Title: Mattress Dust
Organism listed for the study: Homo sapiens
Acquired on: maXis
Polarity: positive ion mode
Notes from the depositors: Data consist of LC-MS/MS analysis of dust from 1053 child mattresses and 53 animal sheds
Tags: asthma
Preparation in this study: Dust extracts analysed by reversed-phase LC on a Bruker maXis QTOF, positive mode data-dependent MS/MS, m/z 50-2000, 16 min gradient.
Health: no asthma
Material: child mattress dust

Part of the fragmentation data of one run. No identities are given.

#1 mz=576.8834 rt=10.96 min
  {133.088, 5}
  {144.077, 11}
  {166.090, 7}
  {177.111, 11}
  {188.100, 5}
  {215.123, 5}
  {333.190, 5}
  {377.209, 12}
  {525.292, 5}
  {576.881, 100}

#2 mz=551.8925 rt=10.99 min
  {133.085, 56}
  {144.076, 32}
  {166.088, 49}
  {177.111, 100}
  {188.102, 39}
  {210.114, 26}
  {221.136, 32}
  {289.159, 39}
  {333.187, 49}
  {378.214, 26}
  {525.281, 47}

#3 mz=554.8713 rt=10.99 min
  {166.090, 6}
  {177.112, 9}
  {188.101, 6}
  {221.133, 6}
  {333.193, 7}
  {377.211, 9}
  {554.870, 100}

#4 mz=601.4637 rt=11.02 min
  {599.405, 4}
  {601.465, 100}

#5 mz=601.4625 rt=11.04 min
  {598.406, 5}
  {601.463, 100}

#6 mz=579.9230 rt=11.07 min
  {117.090, 62}
  {173.152, 100}
  {185.133, 68}
  {231.194, 72}
  {429.280, 70}

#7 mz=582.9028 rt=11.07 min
  {173.155, 5}
  {429.287, 5}
  {582.901, 100}

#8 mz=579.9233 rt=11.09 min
  {115.112, 60}
  {117.090, 47}
  {173.154, 100}
  {175.132, 24}
  {185.132, 31}
  {231.194, 23}
  {233.173, 28}
  {369.259, 54}
  {371.236, 45}
  {389.249, 22}
  {427.297, 23}
  {429.286, 43}
  {485.349, 34}
  {543.382, 20}

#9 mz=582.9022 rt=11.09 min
  {115.109, 2}
  {117.089, 2}
  {173.155, 7}
  {174.159, 2}
  {447.305, 2}
  {487.321, 2}
  {543.384, 2}
  {582.902, 100}

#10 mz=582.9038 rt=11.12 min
  {115.111, 2}
  {173.153, 5}
  {174.156, 2}
  {311.215, 2}
  {369.269, 1}
  {371.237, 2}
  {387.263, 1}
  {427.294, 1}
  {429.281, 1}
  {430.282, 1}
  {445.318, 2}
  {505.335, 1}
  {543.394, 2}
  {582.903, 100}

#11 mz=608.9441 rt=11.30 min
  {115.113, 41}
  {173.155, 100}
  {175.133, 36}
  {185.131, 29}
  {231.189, 47}
  {429.279, 37}

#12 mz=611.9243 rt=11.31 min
  {173.153, 14}
  {445.301, 3}
  {611.924, 100}

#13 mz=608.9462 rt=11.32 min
  {115.110, 28}
  {173.153, 100}
  {174.157, 19}
  {185.136, 32}
  {214.156, 14}
  {231.198, 37}
  {289.237, 18}
  {311.217, 15}
  {369.265, 15}
  {371.239, 25}
  {372.248, 21}
  {387.267, 18}
  {447.286, 16}
  {487.322, 25}

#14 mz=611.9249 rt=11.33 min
  {115.112, 2}
  {173.151, 5}
  {429.277, 2}
  {445.314, 2}
  {485.348, 2}
  {503.352, 2}
  {611.923, 100}

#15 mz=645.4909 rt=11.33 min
  {643.477, 1}
  {645.492, 100}

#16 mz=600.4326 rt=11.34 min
  {115.111, 27}
  {117.091, 64}
  {173.154, 100}
  {174.156, 26}
  {175.132, 21}
  {231.197, 32}
  {233.173, 25}
  {311.224, 26}
  {387.276, 19}
  {427.298, 20}
  {429.286, 44}
  {430.294, 27}
  {445.316, 37}
  {543.395, 21}

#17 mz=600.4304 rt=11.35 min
  {115.114, 27}
  {117.093, 41}
  {159.136, 11}
  {173.152, 100}
  {175.134, 27}
  {231.193, 17}
  {233.173, 16}
  {311.218, 12}
  {312.221, 12}
  {371.238, 17}
  {387.267, 20}
  {429.287, 22}
  {445.310, 14}
  {543.387, 12}

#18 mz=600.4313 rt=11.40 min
  {115.075, 13}
  {115.112, 28}
  {117.092, 45}
  {173.152, 100}
  {233.177, 12}
  {311.215, 17}
  {329.232, 12}
  {369.259, 17}
  {371.243, 13}
  {387.271, 16}
  {429.283, 18}
  {445.313, 15}
  {543.375, 17}
  {545.362, 12}

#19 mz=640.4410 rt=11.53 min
  {640.443, 100}

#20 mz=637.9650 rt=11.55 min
  {115.112, 82}
  {173.151, 100}
  {175.134, 33}
  {185.138, 35}
  {231.191, 40}
  {429.281, 32}
  {487.326, 38}

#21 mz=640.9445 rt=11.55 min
  {117.090, 3}
  {173.151, 7}
  {640.945, 100}

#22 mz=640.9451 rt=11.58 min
  {115.112, 2}
  {117.090, 1}
  {173.153, 6}
  {174.158, 3}
  {289.239, 1}
  {311.218, 1}
  {347.275, 1}
  {369.259, 2}
  {387.266, 2}
  {427.296, 2}
  {429.277, 2}
  {445.313, 2}
  {621.422, 2}
  {640.946, 100}

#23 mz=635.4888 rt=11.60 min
  {115.112, 38}
  {117.092, 28}
  {173.153, 100}
  {174.158, 13}
  {175.132, 15}
  {185.134, 22}
  {214.152, 11}
  {231.195, 18}
  {311.218, 9}
  {369.260, 20}
  {371.240, 11}
  {429.283, 11}
  {543.387, 10}
  {621.426, 10}

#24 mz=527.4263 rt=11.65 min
  {525.413, 13}
  {527.426, 100}

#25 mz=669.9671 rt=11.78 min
  {173.153, 13}
  {231.195, 6}
  {669.967, 100}

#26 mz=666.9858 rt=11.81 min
  {115.112, 47}
  {117.092, 26}
  {173.153, 100}
  {175.132, 19}
  {185.131, 22}
  {214.157, 25}
  {231.195, 21}
  {233.176, 23}
  {289.232, 23}
  {369.262, 16}
  {371.244, 30}
  {429.280, 20}
  {446.321, 16}
  {561.386, 21}

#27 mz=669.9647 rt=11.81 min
  {115.110, 3}
  {117.090, 2}
  {173.152, 8}
  {174.157, 2}
  {185.133, 3}
  {214.151, 2}
  {231.195, 2}
  {313.201, 2}
  {387.281, 2}
  {429.290, 2}
  {669.966, 100}

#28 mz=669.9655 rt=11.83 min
  {115.113, 5}
  {117.092, 2}
  {173.154, 9}
  {174.152, 2}
  {185.134, 2}
  {231.196, 2}
  {311.222, 1}
  {313.196, 1}
  {369.259, 2}
  {371.240, 2}
  {387.267, 1}
  {429.279, 2}
  {669.967, 100}

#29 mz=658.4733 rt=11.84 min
  {115.112, 25}
  {116.114, 14}
  {117.091, 25}
  {173.152, 100}
  {174.154, 28}
  {231.194, 24}
  {233.175, 11}
  {311.217, 19}
  {371.242, 19}
  {387.273, 16}
  {427.305, 14}
  {429.277, 20}
  {487.323, 13}
  {543.387, 13}

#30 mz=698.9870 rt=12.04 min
  {115.112, 5}
  {173.152, 11}
  {174.161, 5}
  {289.247, 5}
  {429.286, 5}
  {698.987, 100}

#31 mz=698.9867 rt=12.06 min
  {115.110, 4}
  {117.090, 3}
  {173.152, 10}
  {185.133, 5}
  {231.193, 3}
  {371.239, 3}
  {698.989, 100}

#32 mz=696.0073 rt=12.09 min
  {115.112, 25}
  {117.091, 25}
  {173.153, 100}
  {174.155, 19}
  {175.132, 12}
  {185.133, 21}
  {214.155, 15}
  {231.192, 21}
  {233.173, 11}
  {255.151, 10}
  {369.258, 12}
  {371.239, 15}
  {429.285, 29}
  {543.379, 12}

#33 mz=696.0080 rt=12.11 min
  {115.111, 30}
  {117.092, 22}
  {159.137, 8}
  {173.152, 100}
  {174.154, 18}
  {175.131, 11}
  {185.131, 16}
  {214.154, 11}
  {231.196, 31}
  {233.175, 11}
  {369.260, 10}
  {429.283, 8}
  {487.325, 10}
  {543.396, 11}

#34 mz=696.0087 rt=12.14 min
  {115.112, 48}
  {117.091, 15}
  {173.153, 100}
  {174.158, 17}
  {175.133, 10}
  {185.132, 20}
  {214.155, 9}
  {231.195, 23}
  {243.174, 9}
  {289.237, 9}
  {311.219, 9}
  {369.261, 17}
  {371.240, 17}
  {429.283, 21}

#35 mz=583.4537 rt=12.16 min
  {583.452, 100}

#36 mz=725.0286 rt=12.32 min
  {115.112, 24}
  {173.153, 100}
  {174.155, 11}
  {175.134, 18}
  {185.137, 10}
  {214.154, 35}
  {231.194, 38}
  {407.305, 10}
  {427.303, 11}
  {487.315, 16}

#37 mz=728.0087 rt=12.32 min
  {117.092, 5}
  {173.152, 16}
  {185.129, 4}
  {214.153, 7}
  {231.194, 4}
  {387.278, 3}
  {728.009, 100}

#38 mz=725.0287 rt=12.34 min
  {115.113, 34}
  {117.089, 40}
  {173.153, 100}
  {174.157, 39}
  {175.137, 18}
  {185.134, 44}
  {214.153, 35}
  {231.194, 34}
  {233.173, 21}
  {255.158, 17}
  {369.257, 30}
  {429.286, 19}
  {445.305, 16}
  {485.343, 32}

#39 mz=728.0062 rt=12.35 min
  {115.111, 3}
  {117.092, 3}
  {173.152, 14}
  {185.133, 7}
  {231.194, 4}
  {369.260, 4}
  {371.245, 3}
  {429.278, 3}
  {487.312, 3}
  {728.007, 100}
